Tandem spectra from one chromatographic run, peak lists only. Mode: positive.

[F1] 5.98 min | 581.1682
- big peaks [40-100%]: 110.029, 111.044, 112.052, 142.940, 144.080, 156.065, 171.064, 199.096, 201.069, 203.041, 227.115, 241.913, 244.125, 261.091, 262.101, 287.145, 327.235, 338.759

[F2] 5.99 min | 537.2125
- big peaks [40-100%]: 133.066, 140.078, 155.999, 171.073, 185.074, 199.092, 215.097, 243.114, 287.144, 305.175, 369.209, 371.157, 389.163, 411.081, 423.456, 425.208, 506.372, 520.292

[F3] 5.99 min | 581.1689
- big peaks [40-100%]: 112.052, 155.068, 168.110, 169.921, 171.064, 183.103, 199.090, 202.083, 214.042, 228.129, 242.963, 265.301, 356.299, 371.162, 438.791, 449.714, 469.283, 559.774

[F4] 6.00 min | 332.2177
- mid-size peaks [10-40%]: 196.944, 219.041, 225.907, 234.995, 241.282, 315.193
- big peaks [40-100%]: 240.265

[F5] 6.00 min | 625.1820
- mid-size peaks [10-40%]: 369.152
- big peaks [40-100%]: 200.105, 218.105, 238.978, 242.954, 260.078, 261.087, 275.026, 287.138, 291.878, 316.165, 357.152, 371.166, 391.195, 412.203, 538.379, 619.053, 623.413

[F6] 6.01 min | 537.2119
- big peaks [40-100%]: 102.065, 111.037, 113.055, 127.042, 142.061, 144.015, 156.076, 191.128, 199.095, 212.998, 215.085, 230.933, 259.911, 308.040, 359.156, 369.193, 371.009, 537.218

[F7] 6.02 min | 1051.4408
- small peaks [0-10%]: 226.955, 412.737, 737.379
- mid-size peaks [10-40%]: 538.397, 539.395
- big peaks [40-100%]: 537.393

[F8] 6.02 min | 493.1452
- big peaks [40-100%]: 120.990, 127.040, 159.893, 224.873, 233.068, 243.126, 272.852, 275.012, 369.143, 387.124, 405.178, 407.128, 421.221, 428.144, 429.510, 449.144, 485.919, 490.309

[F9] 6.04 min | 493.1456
- big peaks [40-100%]: 141.062, 155.079, 215.090, 290.245, 301.982, 319.006, 327.238, 351.111, 357.148, 365.136, 387.154, 419.160, 419.188, 421.182, 422.175, 438.189, 461.272, 477.302

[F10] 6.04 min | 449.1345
- big peaks [40-100%]: 127.036, 171.062, 191.054, 236.992, 239.030, 277.026, 291.016, 358.402, 364.156, 383.165, 385.063, 387.151, 397.912, 401.166, 419.187, 420.188, 424.124, 437.186

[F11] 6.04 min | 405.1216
- big peaks [40-100%]: 99.024, 105.067, 107.045, 129.987, 131.971, 133.064, 170.053, 188.996, 228.147, 232.937, 257.731, 283.262, 284.255, 293.131, 294.144, 387.163, 393.225, 397.888

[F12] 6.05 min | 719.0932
- mid-size peaks [10-40%]: 300.862, 309.127, 348.026, 365.144, 371.036, 373.136, 473.128, 507.964, 563.123, 565.104
- big peaks [40-100%]: 199.897, 217.075, 371.160, 372.162, 373.163, 389.172, 462.209, 539.394

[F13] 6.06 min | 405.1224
- small peaks [0-10%]: 214.144, 238.843, 336.403
- mid-size peaks [10-40%]: 193.062, 284.278, 309.246, 361.026
- big peaks [40-100%]: 101.955, 107.082, 133.061, 133.084, 152.860, 157.100, 183.869, 255.000, 283.260, 331.193

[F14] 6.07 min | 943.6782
- mid-size peaks [10-40%]: 250.006, 372.174, 433.181, 511.109, 580.120, 663.043, 688.737, 690.896, 708.315, 720.315, 784.123
- big peaks [40-100%]: 371.169, 401.230, 419.179, 429.114, 626.055, 627.146, 674.753

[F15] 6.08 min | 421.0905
- mid-size peaks [10-40%]: 114.919, 141.088, 142.833, 221.108, 241.177, 245.990, 260.155, 283.262, 322.150, 357.164, 373.136, 383.160, 405.175
- big peaks [40-100%]: 146.982, 172.792, 203.050, 221.059, 321.144

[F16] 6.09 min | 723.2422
- big peaks [40-100%]: 141.093, 158.964, 272.928, 310.164, 317.196, 320.961, 357.145, 371.162, 402.846, 451.895, 479.230, 521.546, 538.405, 572.294, 617.257, 623.121, 682.864, 714.973

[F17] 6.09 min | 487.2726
- mid-size peaks [10-40%]: 114.129, 150.092, 189.780, 224.912, 240.970, 252.246, 253.222, 321.082, 369.160, 371.182, 421.241
- big peaks [40-100%]: 139.123, 235.215, 254.225, 348.338, 365.142, 402.178, 419.175

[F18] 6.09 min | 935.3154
- small peaks [0-10%]: 109.845, 129.989, 146.981, 203.041, 313.161, 330.245, 350.876, 371.169, 417.840, 424.237, 537.390, 539.396, 737.867
- mid-size peaks [10-40%]: 321.145, 419.183, 422.233, 423.239
- big peaks [40-100%]: 421.231

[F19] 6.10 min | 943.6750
- mid-size peaks [10-40%]: 134.999, 283.805, 295.049, 316.198, 320.833, 421.227, 442.162, 539.377, 623.732, 818.289, 881.581, 900.664, 908.026
- big peaks [40-100%]: 344.083, 345.869, 371.163, 382.910, 506.933

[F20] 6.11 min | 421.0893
- mid-size peaks [10-40%]: 117.951, 138.025, 141.988, 169.792, 177.046, 203.043, 221.046, 221.050, 221.976, 241.168, 277.119, 279.171, 291.016, 310.690, 321.079, 377.222
- big peaks [40-100%]: 146.981, 321.142

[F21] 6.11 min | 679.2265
- big peaks [40-100%]: 149.019, 181.944, 200.102, 316.902, 358.158, 371.160, 377.161, 387.142, 444.345, 470.841, 510.097, 533.877, 547.441, 562.349, 593.019, 641.568, 643.904, 677.414

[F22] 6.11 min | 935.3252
- mid-size peaks [10-40%]: 128.952, 135.002, 145.011, 146.985, 154.071, 202.984, 221.055, 330.284, 406.301, 420.185, 422.239, 443.054, 456.128, 567.681, 590.787, 919.173
- big peaks [40-100%]: 419.183, 421.229

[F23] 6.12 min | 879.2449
- small peaks [0-10%]: 164.103, 243.088, 314.882
- mid-size peaks [10-40%]: 145.030, 167.914, 261.300, 300.021, 315.190, 366.140, 366.248, 368.124, 371.166, 461.401, 488.921, 538.395, 539.403
- big peaks [40-100%]: 365.137, 537.392

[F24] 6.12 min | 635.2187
- big peaks [40-100%]: 128.945, 133.082, 135.004, 139.083, 282.272, 342.899, 357.150, 361.998, 366.130, 368.128, 371.161, 468.271, 475.135, 489.396, 513.104, 545.143, 595.678, 632.381

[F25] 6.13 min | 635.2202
- big peaks [40-100%]: 101.061, 168.105, 182.993, 240.958, 243.308, 340.321, 371.173, 372.160, 381.312, 409.163, 419.183, 420.186, 422.863, 434.280, 444.211, 494.353, 526.764, 625.244

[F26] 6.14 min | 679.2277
- big peaks [40-100%]: 200.023, 297.269, 298.860, 331.197, 371.172, 419.181, 521.315, 537.387, 537.465, 538.421, 546.152, 557.367, 589.341, 591.401, 593.179, 627.555, 654.773, 677.445

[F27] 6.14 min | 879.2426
- small peaks [0-10%]: 302.899, 371.155, 403.130, 421.235, 537.645, 599.370, 632.852, 692.294
- mid-size peaks [10-40%]: 146.120, 192.002, 321.197, 366.138, 389.155, 473.094, 537.390, 538.399, 609.764
- big peaks [40-100%]: 365.137

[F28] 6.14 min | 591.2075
- big peaks [40-100%]: 132.885, 306.864, 331.907, 339.158, 343.117, 346.199, 371.151, 385.415, 465.089, 485.757, 487.373, 529.293, 536.064, 537.389, 560.755, 579.857, 581.108, 591.203

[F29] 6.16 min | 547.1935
- big peaks [40-100%]: 153.072, 156.972, 244.150, 320.362, 352.829, 353.240, 365.136, 382.237, 397.289, 403.962, 424.751, 470.150, 495.451, 512.338, 526.288, 529.384, 539.807, 544.288

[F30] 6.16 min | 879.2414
- small peaks [0-10%]: 128.957, 296.120, 343.235, 372.740, 385.172, 434.433, 556.901, 770.313
- mid-size peaks [10-40%]: 334.770, 363.215, 366.076, 366.143, 537.389, 538.387, 539.393, 584.798, 623.975
- big peaks [40-100%]: 365.137

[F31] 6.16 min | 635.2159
- big peaks [40-100%]: 157.017, 158.968, 201.038, 284.211, 307.132, 329.120, 357.130, 366.126, 371.158, 395.328, 402.726, 417.807, 523.102, 539.414, 542.070, 577.333, 611.761, 633.387

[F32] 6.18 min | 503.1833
- big peaks [40-100%]: 131.822, 186.996, 189.235, 205.096, 311.009, 354.101, 365.137, 371.171, 371.435, 371.911, 377.717, 377.795, 389.242, 397.131, 403.222, 467.698, 472.881, 479.239

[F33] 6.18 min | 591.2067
- mid-size peaks [10-40%]: 216.981, 263.208, 373.167, 385.180, 391.845, 411.311, 522.820, 589.322
- big peaks [40-100%]: 125.098, 128.952, 199.101, 276.907, 295.918, 372.156, 387.156, 460.144, 496.461, 517.260

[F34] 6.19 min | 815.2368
- big peaks [40-100%]: 155.073, 183.087, 192.940, 199.084, 303.110, 358.139, 371.166, 420.137, 463.232, 504.932, 537.400, 538.396, 551.411, 587.029, 672.992, 719.349, 730.409, 813.411

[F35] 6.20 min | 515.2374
- small peaks [0-10%]: 191.060, 513.239
- mid-size peaks [10-40%]: 105.006, 115.019, 133.033, 141.119, 144.016, 145.016, 153.079, 225.062, 230.885, 282.911, 287.938, 300.127, 306.944, 324.849, 332.128
- big peaks [40-100%]: 143.015

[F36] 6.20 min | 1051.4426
- mid-size peaks [10-40%]: 539.391
- big peaks [40-100%]: 537.394, 538.399

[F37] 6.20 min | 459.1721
- mid-size peaks [10-40%]: 357.653, 362.930, 381.195
- big peaks [40-100%]: 157.110, 211.027, 215.927, 242.948, 243.082, 358.304, 371.163, 372.172, 373.144, 378.178, 380.061, 383.098, 389.847, 421.227, 444.001

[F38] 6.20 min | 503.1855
- big peaks [40-100%]: 120.101, 141.940, 169.084, 183.987, 193.018, 234.209, 234.974, 244.981, 246.098, 275.148, 312.032, 341.383, 371.162, 381.129, 383.168, 397.063, 420.847, 487.896

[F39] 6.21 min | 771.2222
- big peaks [40-100%]: 132.979, 158.965, 171.062, 189.010, 280.089, 298.100, 371.155, 371.182, 372.183, 478.324, 518.098, 537.389, 573.381, 589.293, 607.246, 685.361, 725.115, 732.675

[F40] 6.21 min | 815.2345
- big peaks [40-100%]: 138.067, 157.012, 271.982, 295.227, 305.169, 357.144, 371.167, 373.163, 469.145, 523.152, 530.828, 537.395, 538.391, 538.476, 567.287, 617.045, 799.446, 813.394

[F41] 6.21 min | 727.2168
- big peaks [40-100%]: 120.079, 147.007, 171.070, 199.090, 244.135, 287.140, 345.203, 371.164, 387.163, 391.184, 399.367, 420.203, 499.735, 507.276, 534.558, 575.795, 641.356, 696.222

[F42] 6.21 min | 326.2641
- mid-size peaks [10-40%]: 215.901, 279.267, 286.942
- big peaks [40-100%]: 98.058, 105.917, 108.989, 160.932, 174.915, 186.216, 187.233, 194.930, 312.099

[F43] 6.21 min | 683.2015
- big peaks [40-100%]: 155.063, 170.087, 172.100, 192.946, 225.142, 245.090, 259.107, 313.165, 331.175, 361.177, 371.162, 374.171, 408.221, 431.179, 538.388, 540.395, 551.154, 605.408

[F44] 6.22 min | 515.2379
- small peaks [0-10%]: 144.030, 330.208, 371.162, 441.125, 459.338
- mid-size peaks [10-40%]: 96.095, 104.997, 106.012, 115.019, 117.015, 133.031, 145.012, 161.028, 294.018, 308.033, 375.948, 451.134
- big peaks [40-100%]: 143.016

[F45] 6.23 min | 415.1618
- mid-size peaks [10-40%]: 133.984, 166.889, 253.195
- big peaks [40-100%]: 123.990, 170.971, 180.979, 184.012, 193.051, 205.098, 209.083, 245.823, 295.026, 303.918, 312.707, 334.774, 371.170, 372.175, 383.822

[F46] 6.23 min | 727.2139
- big peaks [40-100%]: 156.073, 186.083, 200.103, 230.109, 287.139, 296.343, 323.827, 371.161, 373.155, 376.199, 399.175, 437.891, 456.153, 463.273, 464.226, 513.108, 641.351, 652.976

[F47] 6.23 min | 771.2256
- big peaks [40-100%]: 243.119, 243.939, 244.137, 273.131, 276.957, 331.178, 371.164, 402.842, 416.234, 523.284, 571.090, 587.062, 590.274, 649.902, 685.420, 708.125, 713.006, 730.323

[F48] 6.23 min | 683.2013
- mid-size peaks [10-40%]: 98.040, 155.058, 215.094, 232.103, 414.263, 589.336, 599.312
- big peaks [40-100%]: 144.932, 199.098, 216.987, 243.123, 347.177, 371.160, 372.198, 419.239, 435.209, 512.018, 597.312

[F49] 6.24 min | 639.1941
- big peaks [40-100%]: 156.077, 188.064, 209.080, 244.107, 244.965, 271.148, 284.282, 301.140, 302.155, 303.138, 363.188, 371.163, 390.877, 407.204, 526.398, 537.382, 539.405, 553.284

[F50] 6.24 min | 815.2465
- small peaks [0-10%]: 301.134, 540.402
- mid-size peaks [10-40%]: 538.401, 539.389
- big peaks [40-100%]: 537.394

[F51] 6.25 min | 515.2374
- mid-size peaks [10-40%]: 98.129, 105.004, 116.025, 119.015, 133.034, 133.107, 144.018, 145.006, 225.094, 245.071, 248.238, 301.147, 397.138, 422.151, 426.866
- big peaks [40-100%]: 115.022, 143.016, 161.023

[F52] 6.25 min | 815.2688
- mid-size peaks [10-40%]: 539.397
- big peaks [40-100%]: 537.394, 538.397

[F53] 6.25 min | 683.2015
- big peaks [40-100%]: 128.950, 171.067, 227.124, 229.105, 243.122, 259.117, 262.116, 287.155, 370.814, 371.193, 406.169, 409.916, 537.382, 597.318, 597.452, 598.325, 608.620, 680.453

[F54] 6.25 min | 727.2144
- big peaks [40-100%]: 112.054, 203.947, 214.106, 215.086, 217.066, 220.933, 228.132, 287.165, 303.135, 365.171, 421.256, 439.167, 463.185, 464.244, 550.158, 588.698, 590.148, 641.342

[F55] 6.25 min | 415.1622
- small peaks [0-10%]: 116.958, 243.114
- mid-size peaks [10-40%]: 127.038, 285.982, 412.058
- big peaks [40-100%]: 111.012, 117.082, 134.071, 282.887, 295.272, 297.276, 349.190, 365.270, 371.157, 372.179, 372.256, 412.390

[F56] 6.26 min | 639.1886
- mid-size peaks [10-40%]: 164.103, 170.090, 184.966, 185.066, 200.105, 243.164, 271.152, 371.147, 375.223, 475.095
- big peaks [40-100%]: 243.121, 331.184, 361.190, 362.183, 537.405, 553.287, 554.304, 578.328

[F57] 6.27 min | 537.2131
- big peaks [40-100%]: 200.127, 209.910, 223.116, 274.112, 309.870, 310.294, 321.757, 365.155, 369.202, 371.165, 392.898, 421.198, 492.240, 513.293, 530.323, 531.896, 534.332, 535.625

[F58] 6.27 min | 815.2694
- small peaks [0-10%]: 540.394
- mid-size peaks [10-40%]: 538.397, 539.398
- big peaks [40-100%]: 537.394

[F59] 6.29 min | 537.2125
- big peaks [40-100%]: 116.901, 144.023, 144.939, 186.083, 208.997, 301.141, 303.689, 324.110, 337.876, 369.198, 370.223, 371.147, 372.175, 456.029, 503.318, 519.625, 521.577, 535.307

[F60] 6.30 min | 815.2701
- small peaks [0-10%]: 301.140
- mid-size peaks [10-40%]: 538.394, 539.394
- big peaks [40-100%]: 537.393

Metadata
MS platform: maXis
Study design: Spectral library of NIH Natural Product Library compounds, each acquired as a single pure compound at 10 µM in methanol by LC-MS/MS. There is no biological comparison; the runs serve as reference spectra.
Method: Bruker maXis qTOF, positive ESI, C18 reversed phase LC-MS/MS
Material: natural product library compound MLS000697724
Run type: standard
Project: NIH Natural Products Library
MassIVE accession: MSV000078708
